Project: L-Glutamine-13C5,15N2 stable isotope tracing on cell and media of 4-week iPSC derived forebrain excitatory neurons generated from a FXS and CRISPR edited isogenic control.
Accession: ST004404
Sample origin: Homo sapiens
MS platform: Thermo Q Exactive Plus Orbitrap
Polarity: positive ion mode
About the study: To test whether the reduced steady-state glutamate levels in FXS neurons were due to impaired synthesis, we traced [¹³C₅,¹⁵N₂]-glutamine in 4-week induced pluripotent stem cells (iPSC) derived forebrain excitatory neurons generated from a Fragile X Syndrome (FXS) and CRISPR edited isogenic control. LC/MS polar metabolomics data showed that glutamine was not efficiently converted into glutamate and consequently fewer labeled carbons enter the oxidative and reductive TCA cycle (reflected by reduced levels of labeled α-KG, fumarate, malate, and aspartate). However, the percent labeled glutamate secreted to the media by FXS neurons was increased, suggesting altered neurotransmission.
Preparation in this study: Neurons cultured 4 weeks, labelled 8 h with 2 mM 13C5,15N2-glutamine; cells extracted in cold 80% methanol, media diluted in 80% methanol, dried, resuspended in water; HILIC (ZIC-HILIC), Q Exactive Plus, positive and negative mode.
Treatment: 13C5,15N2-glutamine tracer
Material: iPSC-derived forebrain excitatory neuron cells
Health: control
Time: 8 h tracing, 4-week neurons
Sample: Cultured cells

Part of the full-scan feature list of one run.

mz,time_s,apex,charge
607.193,450,1.3e5,-
170.092,450,1.0e5,-
384.040,450,1.0e5,-
156.138,450,1.0e5,-
381.150,450,9.8e4,-
159.157,450,9.6e4,-
160.097,450,9.1e4,-
339.264,450,8.3e4,-
124.041,450,7.9e4,-
114.055,451,2.7e5,-
403.132,451,1.7e5,-
494.165,451,1.4e5,-
280.169,451,1.3e5,-
76.076,451,1.3e5,-
156.102,451,1.2e5,-
178.098,451,8.5e4,-
362.046,451,6.8e4,-
515.189,453,6.0e5,1
267.174,453,5.5e5,1
282.105,453,4.2e5,-
184.058,453,3.7e5,-
472.184,453,2.3e5,-
525.209,453,2.1e5,-
354.079,453,2.0e5,-
347.094,453,1.7e5,-
542.199,453,1.6e5,-
87.056,453,1.6e5,-
416.373,453,1.5e5,-
508.123,453,1.3e5,-
299.019,453,1.2e5,-
503.227,453,8.8e4,-
140.107,453,8.5e4,-
206.072,453,7.3e4,-
130.098,453,6.8e4,-
191.093,453,5.9e4,-
313.086,454,5.4e5,-
275.087,454,2.4e5,-
393.118,454,2.3e5,-
491.153,454,2.2e5,-
260.110,454,2.0e5,-
585.197,454,1.4e5,-
414.177,454,1.3e5,-
140.038,454,1.1e5,-
255.134,454,1.1e5,-
340.064,454,1.0e5,-
455.185,454,9.3e4,-
360.095,454,8.0e4,-
289.157,454,7.7e4,-
73.200,454,7.4e4,-
470.167,455,3.1e5,-
280.043,455,2.1e5,-
70.529,455,1.8e5,-
304.046,455,1.0e5,-
94.046,455,8.5e4,-
96.056,455,6.4e4,-
260.072,457,4.2e5,-
245.101,457,4.1e5,-
406.079,457,2.8e5,-
579.151,457,2.4e5,-
495.076,457,2.2e5,-
469.079,457,2.0e5,-
276.144,457,1.8e5,-
247.140,457,1.7e5,-
484.151,457,1.6e5,-
328.139,457,1.1e5,-
140.002,457,1.1e5,-
323.000,457,9.9e4,-
326.123,457,8.8e4,-
105.074,457,7.4e4,-
307.026,458,8.0e5,-
294.154,458,4.1e5,-
120.060,458,3.3e5,-
190.107,458,2.6e5,-
759.214,458,2.6e5,-
602.189,458,2.3e5,-
275.103,458,2.3e5,-
498.173,458,2.1e5,-
264.054,458,2.1e5,-
306.030,458,1.9e5,-
395.088,458,1.8e5,-
758.218,458,1.5e5,-
130.050,458,1.4e5,-
216.066,458,1.0e5,-
284.331,458,8.9e4,-
345.137,458,8.2e4,-
235.094,460,8.4e5,1
115.087,460,7.6e5,-
253.105,460,6.4e5,-
97.029,460,3.5e5,-
356.155,460,3.2e5,-
216.087,460,2.9e5,-
178.071,460,2.4e5,-
221.063,460,2.3e5,-
476.191,460,2.2e5,-
294.118,460,2.2e5,-
379.102,460,2.2e5,-
120.073,460,2.1e5,-
105.043,460,1.6e5,-
251.584,460,1.2e5,-
124.079,461,5.4e5,-
308.115,461,4.9e5,-
285.125,461,3.9e5,-
142.134,461,2.5e5,-
179.064,461,2.1e5,-
203.139,461,1.8e5,-
158.165,461,1.6e5,-
428.149,461,1.5e5,-
170.118,461,9.7e4,-
198.112,461,7.8e4,-
84.045,462,7.4e5,-
143.082,462,5.6e5,-
585.175,462,5.3e5,-
411.134,462,4.2e5,-
180.062,462,3.1e5,-
218.060,462,2.0e5,-
262.077,462,1.6e5,-
374.158,462,1.5e5,-
188.092,462,1.3e5,-
212.212,462,1.3e5,-
294.068,462,1.3e5,-
77.071,462,1.2e5,-
128.107,462,1.2e5,-
236.081,462,1.2e5,-
760.217,462,1.0e5,-
280.139,464,4.9e5,-
262.128,464,3.9e5,-
190.055,464,2.5e5,-
175.119,464,2.4e5,-
584.177,464,1.7e5,-
240.137,464,1.6e5,-
488.178,465,6.6e5,1
120.062,465,6.0e5,-
98.060,465,5.1e5,-
316.100,465,3.5e5,-
316.175,465,2.8e5,-
322.098,465,2.6e5,-
120.072,465,2.5e5,-
158.030,465,2.5e5,-
251.046,465,2.1e5,-
120.058,465,1.9e5,-
219.573,465,1.8e5,-
112.112,465,1.7e5,-
120.074,465,1.6e5,-
214.012,465,1.2e5,-
214.067,465,1.2e5,-
120.023,465,1.1e5,-
138.055,465,1.1e5,-
140.071,465,9.6e4,-
214.074,467,7.6e5,-
199.056,467,4.6e5,-
383.116,467,2.7e5,-
338.110,467,2.5e5,-
259.573,467,2.2e5,-
502.161,467,1.9e5,-
120.052,467,1.8e5,-
251.121,467,1.5e5,-
487.182,467,1.5e5,-
297.125,468,6.6e5,-
146.081,468,5.0e5,-
291.118,468,4.1e5,-
262.108,468,3.1e5,-
532.195,468,3.1e5,-
279.115,468,2.8e5,-
306.062,468,2.5e5,-
279.122,468,2.2e5,-
202.108,468,2.0e5,-
326.148,468,1.5e5,-
252.163,468,1.2e5,-
86.061,470,5.3e5,-
262.096,470,5.3e5,-
316.181,470,3.7e5,-
316.087,470,2.1e5,-
259.140,470,1.7e5,-
231.134,470,1.7e5,-
297.133,471,4.7e5,-
296.066,471,1.9e5,-
184.097,471,1.9e5,-
273.108,471,1.6e5,-
142.086,471,1.5e5,-
126.091,471,1.1e5,-
117.066,471,1.1e5,-
124.041,471,1.1e5,-
154.059,472,5.0e5,-
311.123,472,4.0e5,-
102.034,472,1.7e5,-
505.193,472,1.6e5,-
311.137,472,1.6e5,-
146.165,472,1.5e5,-
280.106,474,5.4e5,-
503.192,474,2.9e5,-
171.552,474,1.8e5,-
365.105,475,7.2e5,-
104.107,475,6.8e5,-
220.557,475,6.8e5,-
200.044,475,5.7e5,-
91.052,475,5.3e5,-
151.039,475,4.5e5,-
204.087,475,3.9e5,-
94.062,475,3.1e5,-
198.060,475,1.8e5,-
177.051,475,1.6e5,-
79.034,477,7.5e5,-
314.146,477,7.2e5,-
385.149,477,6.8e5,-
314.133,477,6.3e5,-
290.075,477,5.5e5,-
244.085,477,4.9e5,-
297.091,477,4.7e5,-
282.087,477,4.7e5,-
312.140,477,4.5e5,-
337.126,477,4.4e5,-
259.094,477,3.4e5,-
181.028,477,3.0e5,-
212.569,477,2.9e5,-
281.030,477,2.3e5,-
174.128,477,2.3e5,-
312.126,477,2.1e5,-
91.030,477,2.0e5,-
73.028,477,1.7e5,-
85.029,478,7.7e5,-
89.068,478,5.7e5,-
97.029,478,5.4e5,-
131.066,478,5.2e5,-
184.046,478,4.7e5,-
331.111,478,4.3e5,-
313.137,478,4.2e5,-
294.068,478,4.0e5,-
129.066,478,3.6e5,-
138.067,478,3.0e5,-
320.134,478,2.4e5,-
356.094,478,2.3e5,-
377.185,478,2.0e5,-
103.071,478,1.9e5,-
81.034,478,1.8e5,-
384.101,478,1.4e5,-
232.111,479,7.3e5,-
127.039,479,3.6e5,-
218.080,479,3.3e5,-
135.080,479,2.6e5,-
163.060,479,2.2e5,-
109.029,479,2.0e5,-
167.048,479,1.9e5,-
94.045,479,1.6e5,-
209.033,479,1.2e5,-
337.117,481,7.4e5,-
126.055,481,6.9e5,-
300.119,481,6.7e5,-
526.171,481,6.5e5,-
145.050,481,3.8e5,-
293.129,481,3.1e5,-
411.197,481,2.8e5,-
156.013,481,2.2e5,-
198.087,482,6.4e5,-
113.071,482,5.7e5,-
111.069,482,4.5e5,-
148.043,482,4.2e5,-
156.063,482,4.1e5,-
238.119,482,2.7e5,-
661.240,482,2.7e5,-
75.057,482,2.0e5,-
198.123,482,1.3e5,-
375.195,484,5.6e5,-
138.103,484,4.3e5,-
549.210,484,3.6e5,-
392.185,484,2.3e5,-
152.071,484,2.3e5,-
112.076,484,2.1e5,-
653.254,485,2.6e5,-
151.084,486,7.5e5,-
136.047,486,6.9e5,-
82.052,486,4.8e5,-
118.053,486,4.6e5,-
133.054,486,4.3e5,-
233.149,486,3.8e5,-
112.071,486,3.1e5,-
106.082,486,2.7e5,-
360.104,486,2.6e5,-
150.080,488,5.4e5,-
152.087,488,4.3e5,-
364.118,488,3.8e5,-
91.060,488,3.4e5,-
491.189,488,3.4e5,-
100.030,488,3.3e5,-
85.048,488,3.1e5,-
87.049,488,2.6e5,-
365.203,488,2.3e5,-
199.072,488,2.3e5,-
134.071,488,1.8e5,-
171.077,489,6.9e5,-
85.042,489,4.4e5,-
175.072,489,4.2e5,-
151.077,489,3.4e5,-
106.075,489,3.0e5,-
345.114,489,2.6e5,-
132.050,491,5.9e5,-
150.074,491,4.2e5,-
149.083,491,4.2e5,-
90.063,491,4.1e5,-
86.052,491,3.9e5,-
435.194,491,3.1e5,-
78.035,491,1.2e5,-
154.068,492,8.4e5,-
250.092,492,7.5e5,-
136.048,492,6.8e5,-
154.150,492,6.4e5,-
132.057,492,6.0e5,-
482.216,492,4.0e5,-
89.061,492,3.5e5,-
194.118,492,3.2e5,-
162.079,492,3.2e5,-
83.050,492,3.1e5,-
217.083,492,2.7e5,-
89.060,492,2.5e5,-
97.042,492,2.1e5,-
252.144,492,2.0e5,-
141.139,494,6.1e5,-
137.070,494,5.8e5,-
136.116,494,5.7e5,-
109.094,494,5.2e5,-
306.058,494,4.0e5,-
132.115,494,3.4e5,-
365.175,494,3.3e5,-
75.058,494,3.3e5,-
238.092,494,2.8e5,-
136.035,494,2.6e5,-
134.064,494,2.0e5,-
89.082,494,2.0e5,-
217.115,494,1.8e5,-
87.057,494,1.6e5,-
111.044,495,5.0e5,-
175.066,495,4.7e5,-
351.118,495,4.2e5,-
307.167,495,3.6e5,-
154.027,495,3.2e5,-
330.137,495,2.5e5,-
487.129,495,1.4e5,-
160.077,496,5.1e5,-
329.149,496,3.7e5,-
89.068,496,2.8e5,-
351.130,496,2.1e5,-
586.213,496,1.4e5,-
87.092,498,8.4e5,-
260.074,498,5.3e5,-
312.066,498,3.4e5,-
317.095,498,2.3e5,-
526.180,498,1.7e5,-
540.167,498,1.6e5,-
360.150,498,1.1e5,-
75.058,499,3.1e5,-
373.113,499,2.7e5,-
209.095,499,1.5e5,-
331.125,499,1.1e5,-
170.129,499,8.9e4,-
110.060,501,3.5e5,-
131.123,501,3.0e5,-
214.025,501,2.6e5,-
295.113,501,1.9e5,-
342.205,501,1.2e5,-
367.095,501,1.1e5,-
134.060,501,5.9e4,-
576.193,502,7.8e5,1
340.111,502,3.9e5,-
277.150,502,3.2e5,-
131.113,502,1.9e5,-
147.078,502,1.6e5,-
190.107,502,1.5e5,-
237.196,502,1.1e5,-
240.109,502,1.1e5,-
282.064,502,9.1e4,-
126.128,502,7.8e4,-
228.171,502,7.4e4,-
186.197,502,6.8e4,-
128.144,502,6.4e4,-
216.049,504,1.2e5,-
409.139,504,1.0e5,-
128.954,505,2.7e5,-
289.079,505,1.7e5,-
220.033,505,9.1e4,-
209.033,505,8.2e4,-
200.041,506,2.1e5,-
108.084,506,5.9e4,-
87.045,508,2.0e5,-
127.052,508,9.0e4,-
367.066,508,8.1e4,-
194.033,509,1.4e5,-
325.076,509,1.2e5,-
303.081,509,1.1e5,-
89.108,511,3.3e5,-
236.073,511,2.3e5,-
281.099,511,1.0e5,-
110.067,511,8.9e4,-
245.101,511,7.6e4,-
161.092,511,6.5e4,-
405.200,511,6.3e4,-
173.092,511,4.9e4,-
203.114,512,4.8e5,-
180.062,512,2.4e5,-
122.081,512,2.3e5,-
382.068,512,1.5e5,-
285.124,512,5.9e4,-
